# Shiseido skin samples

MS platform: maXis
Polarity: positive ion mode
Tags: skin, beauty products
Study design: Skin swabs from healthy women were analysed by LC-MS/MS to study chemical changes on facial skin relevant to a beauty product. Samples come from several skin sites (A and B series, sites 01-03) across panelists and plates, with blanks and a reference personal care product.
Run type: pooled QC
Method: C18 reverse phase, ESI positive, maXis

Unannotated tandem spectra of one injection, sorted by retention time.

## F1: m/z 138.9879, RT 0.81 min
1) 84.9585[291]
2) 102.9694[1000]
3) 120.9793[100]
4) 121.0340[106]
5) 134.9445[140]
6) 135.0458[149]
7) 138.9915[869]

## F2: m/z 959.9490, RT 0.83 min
1) 173.9073[253]
2) 810.1595[282]
3) 811.3555[873]
4) 822.6778[394]
5) 833.6188[592]
6) 925.0103[732]
7) 957.9660[1000]

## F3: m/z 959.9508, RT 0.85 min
1) 299.9211[80]
2) 336.9129[115]
3) 451.5034[169]
4) 490.9276[153]
5) 627.1730[38]
6) 827.6201[97]
7) 957.9918[64]
8) 959.9620[1000]

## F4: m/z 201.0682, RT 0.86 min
1) 153.0560[177]
2) 154.1248[125]
3) 166.9593[97]
4) 176.9804[90]
5) 184.9654[195]
6) 201.0717[1000]

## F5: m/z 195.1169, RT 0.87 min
1) 89.0592[240]
2) 102.9599[82]
3) 133.0806[251]
4) 135.0424[125]
5) 137.0630[109]
6) 138.0627[146]
7) 159.9754[156]
8) 164.0831[185]
9) 172.9901[168]
10) 176.9796[1000]
11) 178.9833[172]
12) 195.1198[542]

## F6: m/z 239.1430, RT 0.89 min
1) 89.0614[588]
2) 133.0843[1000]
3) 198.9564[537]
4) 202.8947[493]
5) 221.1382[588]
6) 222.0949[566]
7) 223.1199[794]

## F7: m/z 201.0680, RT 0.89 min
1) 85.0688[80]
2) 150.0273[87]
3) 157.0319[93]
4) 159.9721[128]
5) 166.9557[90]
6) 181.9895[100]
7) 183.0991[100]
8) 183.9789[104]
9) 184.9712[91]
10) 201.0718[1000]

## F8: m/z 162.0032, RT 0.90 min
1) 84.9609[124]
2) 106.9638[253]
3) 120.9789[159]
4) 125.9818[147]
5) 138.9879[247]
6) 139.0143[105]
7) 139.1256[31]
8) 143.9940[583]
9) 162.0062[1000]

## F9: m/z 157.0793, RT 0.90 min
1) 95.0830[92]
2) 102.9676[99]
3) 138.9911[100]
4) 142.9882[163]
5) 157.0831[1000]

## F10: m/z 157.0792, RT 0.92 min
1) 86.9543[65]
2) 102.9705[70]
3) 120.9759[77]
4) 134.0399[104]
5) 148.9672[79]
6) 157.0823[1000]

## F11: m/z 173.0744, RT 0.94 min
1) 106.9607[187]
2) 109.1213[94]
3) 118.9491[104]
4) 133.9788[135]
5) 134.9729[114]
6) 150.0168[101]
7) 155.0668[122]
8) 156.9729[79]
9) 173.0762[1000]

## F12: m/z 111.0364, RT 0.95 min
1) 92.9561[503]
2) 96.0131[1000]
3) 96.0474[189]
4) 97.0268[671]

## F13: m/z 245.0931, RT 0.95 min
1) 200.0277[811]
2) 216.9658[973]
3) 221.0049[973]
4) 240.9859[1000]

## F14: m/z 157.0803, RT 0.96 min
1) 96.9935[86]
2) 102.9696[108]
3) 116.8643[34]
4) 157.0840[1000]

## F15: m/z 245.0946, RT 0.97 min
1) 101.0581[910]
2) 217.1131[1000]
3) 228.9328[769]

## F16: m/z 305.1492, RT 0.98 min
1) 107.0700[882]
2) 111.1179[610]
3) 176.0832[816]
4) 239.8872[603]
5) 285.2791[353]
6) 303.1378[1000]

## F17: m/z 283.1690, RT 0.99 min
1) 133.0836[1000]
2) 159.1147[582]
3) 177.1173[400]
4) 178.1171[235]
5) 189.0512[470]
6) 204.9991[541]
7) 215.0212[418]
8) 223.2361[282]
9) 223.9192[571]
10) 233.9152[441]
11) 238.9174[406]
12) 245.8897[917]
13) 263.1118[423]
14) 264.9188[476]
15) 270.9825[106]

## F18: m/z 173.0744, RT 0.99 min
1) 109.0991[80]
2) 132.0035[108]
3) 138.9622[72]
4) 150.0148[20]
5) 150.1220[12]
6) 156.9752[82]
7) 173.0758[1000]

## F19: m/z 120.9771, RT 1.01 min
1) 84.9594[1000]
2) 102.0093[101]
3) 102.9689[452]
4) 103.9741[75]
5) 120.9779[407]

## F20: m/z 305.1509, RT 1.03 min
1) 113.0619[80]
2) 193.0222[81]
3) 263.9047[97]
4) 281.9053[45]
5) 285.9076[68]
6) 287.1547[91]
7) 305.1550[1000]

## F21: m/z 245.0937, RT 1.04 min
1) 166.1006[1000]
2) 180.9400[817]
3) 205.1492[194]
4) 209.9283[742]

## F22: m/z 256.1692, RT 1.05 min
1) 133.0869[95]
2) 146.9132[114]
3) 153.1267[109]
4) 200.1549[85]
5) 207.0452[36]
6) 212.0615[74]
7) 236.9151[74]
8) 236.9453[188]
9) 237.9474[81]
10) 239.1475[1000]
11) 239.1936[59]
12) 239.2943[102]
13) 240.1525[78]
14) 247.0513[74]

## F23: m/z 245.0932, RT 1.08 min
1) 97.1002[447]
2) 176.9121[763]
3) 185.0431[803]
4) 185.9998[934]
5) 189.0426[922]
6) 223.0485[684]
7) 223.0703[1000]

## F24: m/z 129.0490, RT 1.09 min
1) 93.9529[138]
2) 111.9624[38]
3) 129.0499[1000]

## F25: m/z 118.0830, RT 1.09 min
1) 101.0268[264]
2) 118.0844[1000]

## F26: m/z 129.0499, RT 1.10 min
1) 102.0469[139]
2) 111.0754[146]
3) 127.0037[130]
4) 129.0538[1000]

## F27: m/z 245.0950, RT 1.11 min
1) 173.1367[1000]
2) 228.0189[800]
3) 240.0701[785]

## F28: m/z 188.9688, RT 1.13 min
1) 84.9584[155]
2) 125.9955[205]
3) 134.9346[202]
4) 143.9975[377]
5) 162.0072[1000]
6) 170.9799[269]
7) 182.9766[271]
8) 188.9718[454]

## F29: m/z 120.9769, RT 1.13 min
1) 84.9573[550]
2) 88.0219[109]
3) 102.0229[361]
4) 102.9693[1000]

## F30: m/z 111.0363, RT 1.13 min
1) 74.9707[108]
2) 90.0067[1000]
3) 94.9538[892]
4) 108.9576[1000]

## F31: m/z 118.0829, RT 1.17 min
1) 85.6679[94]
2) 100.9953[129]
3) 103.5041[32]
4) 118.0858[1000]

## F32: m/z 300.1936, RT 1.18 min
1) 152.9503[186]
2) 177.1175[247]
3) 203.9140[258]
4) 219.2102[167]
5) 233.0476[131]
6) 274.1412[258]
7) 282.9144[90]
8) 283.1737[1000]
9) 284.1788[291]

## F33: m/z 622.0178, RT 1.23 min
1) 83.0229[670]
2) 215.2567[170]
3) 290.3322[179]
4) 311.9539[330]
5) 362.8448[812]
6) 428.8311[453]
7) 436.7520[698]
8) 445.3954[802]
9) 446.8597[604]
10) 458.8284[1000]
11) 477.9736[472]
12) 482.8965[830]
13) 513.8801[887]
14) 521.8087[604]
15) 533.5524[472]
16) 539.7742[773]
17) 540.0060[547]
18) 585.2281[368]

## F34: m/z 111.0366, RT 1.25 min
1) 79.0197[396]
2) 96.0061[392]
3) 97.0290[1000]
4) 99.0159[364]

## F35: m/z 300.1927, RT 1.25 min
1) 174.9877[243]
2) 181.0325[157]
3) 196.1341[192]
4) 214.0498[37]
5) 224.9032[183]
6) 252.9086[134]
7) 259.1240[144]
8) 269.8955[41]
9) 270.9323[214]
10) 272.9290[134]
11) 274.0697[120]
12) 283.1755[1000]
13) 290.9021[175]

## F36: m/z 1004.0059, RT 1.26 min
1) 319.9385[99]
2) 607.7746[96]
3) 903.4893[106]
4) 921.9842[69]
5) 943.9940[1000]
6) 944.9966[254]
7) 945.9954[78]
8) 947.9578[51]

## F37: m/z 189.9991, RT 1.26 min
1) 84.9629[351]
2) 94.9810[128]
3) 125.9838[670]
4) 143.9961[1000]
5) 144.0464[43]
6) 152.9513[564]
7) 162.0127[589]
8) 167.9713[248]
9) 170.9599[170]
10) 172.9829[284]
11) 184.9958[347]

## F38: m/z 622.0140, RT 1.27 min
1) 246.9170[468]
2) 266.0029[333]
3) 267.9376[468]
4) 324.3489[433]
5) 351.9583[468]
6) 352.7754[333]
7) 368.8776[610]
8) 448.8613[369]
9) 449.7960[482]
10) 451.9448[511]
11) 475.3276[624]
12) 477.9880[511]
13) 510.8128[709]
14) 517.8489[1000]
15) 524.8381[496]
16) 545.8029[489]
17) 557.1035[738]
18) 573.8270[645]

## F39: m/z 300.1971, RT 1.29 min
1) 202.9725[177]
2) 216.9236[228]
3) 251.0390[119]
4) 260.9144[246]
5) 261.3002[42]
6) 263.8973[153]
7) 270.9254[133]
8) 278.9365[123]
9) 281.9180[151]
10) 283.1751[1000]
11) 283.2630[33]
12) 285.1834[119]
13) 288.9370[146]
14) 293.9268[170]

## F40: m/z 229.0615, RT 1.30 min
1) 111.0778[220]
2) 204.9188[129]
3) 208.0199[204]
4) 208.1070[232]
5) 229.0638[1000]

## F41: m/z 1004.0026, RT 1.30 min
1) 157.0636[127]
2) 206.1729[32]
3) 643.6415[149]
4) 664.8625[45]
5) 684.7592[61]
6) 809.0088[61]
7) 836.6146[117]
8) 868.2599[100]
9) 894.5016[90]
10) 922.0102[131]
11) 926.6262[99]
12) 940.6035[125]
13) 943.9855[1000]
14) 944.0910[75]
15) 944.9922[432]
16) 946.4426[99]

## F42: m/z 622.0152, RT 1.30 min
1) 241.0064[602]
2) 289.9400[336]
3) 299.3047[159]
4) 308.8678[735]
5) 321.0582[584]
6) 340.3121[637]
7) 348.8563[629]
8) 395.9627[1000]
9) 396.9509[513]
10) 413.9732[327]
11) 427.3151[593]
12) 439.8455[832]
13) 441.7644[584]
14) 456.8227[513]
15) 472.7961[478]
16) 538.0912[841]
17) 549.7554[849]
18) 558.0282[345]

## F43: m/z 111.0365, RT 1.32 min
1) 86.9988[145]
2) 88.0211[862]
3) 97.0274[1000]

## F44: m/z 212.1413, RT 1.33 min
1) 114.8570[32]
2) 136.9477[130]
3) 151.0976[145]
4) 174.9708[108]
5) 177.1139[117]
6) 194.9850[161]
7) 195.1233[1000]

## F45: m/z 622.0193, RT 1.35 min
1) 169.0108[206]
2) 208.9677[186]
3) 243.9359[147]
4) 246.9209[124]
5) 311.9272[278]
6) 329.9684[163]
7) 333.2405[128]
8) 373.9517[117]
9) 374.8290[101]
10) 415.9737[197]
11) 457.9988[135]
12) 486.7936[140]
13) 491.3000[206]
14) 514.9349[106]
15) 524.3155[259]
16) 608.5168[161]
17) 616.1592[94]
18) 622.0220[1000]

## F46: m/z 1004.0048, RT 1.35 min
1) 383.9403[94]
2) 796.8157[35]
3) 859.6641[58]
4) 872.0679[157]
5) 893.7891[106]
6) 943.7592[117]
7) 943.9865[1000]
8) 944.8813[94]
9) 944.9938[123]
10) 946.0287[125]
11) 955.4304[36]
12) 964.0250[90]

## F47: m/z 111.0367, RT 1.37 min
1) 87.0052[614]
2) 88.0248[687]
3) 91.0268[693]
4) 97.0309[1000]
5) 99.9114[102]

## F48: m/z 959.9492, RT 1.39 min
1) 216.2693[22]
2) 352.9018[160]
3) 688.7327[75]
4) 762.7066[130]
5) 767.3636[111]
6) 800.8526[87]
7) 808.5895[182]
8) 828.1838[109]
9) 862.6624[99]
10) 869.0913[184]
11) 887.4651[71]
12) 921.9785[75]
13) 957.9713[99]
14) 959.9619[1000]

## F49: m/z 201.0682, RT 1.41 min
1) 141.8367[71]
2) 159.9693[266]
3) 166.9560[176]
4) 173.0853[412]
5) 174.9805[386]
6) 176.9805[270]
7) 177.9582[109]
8) 184.9671[1000]

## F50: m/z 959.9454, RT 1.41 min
1) 577.8661[680]
2) 681.0228[1000]
3) 734.7281[880]
4) 740.7291[867]
5) 828.9605[680]
6) 944.7911[907]
7) 951.0290[854]

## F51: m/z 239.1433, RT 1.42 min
1) 89.0599[265]
2) 133.0882[448]
3) 160.9852[193]
4) 162.9388[370]
5) 176.9767[334]
6) 193.1384[235]
7) 223.1198[448]
8) 231.9588[174]
9) 239.1449[1000]

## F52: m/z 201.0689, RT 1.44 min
1) 159.9648[649]
2) 166.9712[597]
3) 182.9733[779]
4) 183.0995[1000]
5) 194.9862[870]
6) 199.1299[390]

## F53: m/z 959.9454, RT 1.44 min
1) 721.7471[841]
2) 747.6433[234]
3) 749.2867[1000]
4) 782.7351[495]
5) 798.6507[486]
6) 845.6579[243]
7) 886.3790[308]
8) 940.9623[346]
9) 943.3803[355]
10) 957.9877[598]

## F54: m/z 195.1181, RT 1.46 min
1) 107.0697[161]
2) 133.0867[254]
3) 134.8473[61]
4) 136.0414[107]
5) 166.9850[155]
6) 172.9690[143]
7) 174.9820[148]
8) 176.9776[763]
9) 178.9759[107]
10) 179.0929[330]
11) 195.1211[1000]

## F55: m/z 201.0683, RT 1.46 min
1) 138.1371[66]
2) 159.9632[16]
3) 184.9707[177]
4) 201.0723[1000]

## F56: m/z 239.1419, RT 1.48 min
1) 89.0596[483]
2) 119.1137[221]
3) 123.0416[148]
4) 133.0838[691]
5) 163.0818[169]
6) 177.0982[143]
7) 179.0891[156]
8) 195.1952[57]
9) 216.9412[166]
10) 223.1144[229]
11) 237.0571[184]
12) 239.1444[1000]

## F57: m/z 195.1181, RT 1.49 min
1) 97.9906[426]
2) 107.0727[723]
3) 133.0810[414]
4) 151.1047[379]
5) 156.9936[273]
6) 158.9719[281]
7) 172.9978[336]
8) 176.9775[1000]
9) 177.2102[109]

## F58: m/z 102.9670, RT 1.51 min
1) 84.9581[549]
2) 88.0235[1000]
3) 90.0219[263]
4) 97.0288[325]
5) 102.9684[319]

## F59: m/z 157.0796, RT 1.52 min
1) 98.0238[33]
2) 106.9623[151]
3) 115.9661[54]
4) 117.0336[67]
5) 120.9816[52]
6) 126.0424[45]
7) 133.9789[57]
8) 142.9822[55]
9) 157.0835[1000]

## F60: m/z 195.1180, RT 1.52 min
1) 107.0660[225]
2) 116.9671[184]
3) 133.0867[430]
4) 158.9676[386]
5) 164.9831[454]
6) 174.9733[184]
7) 176.9785[980]
8) 179.0921[679]
9) 195.1178[1000]
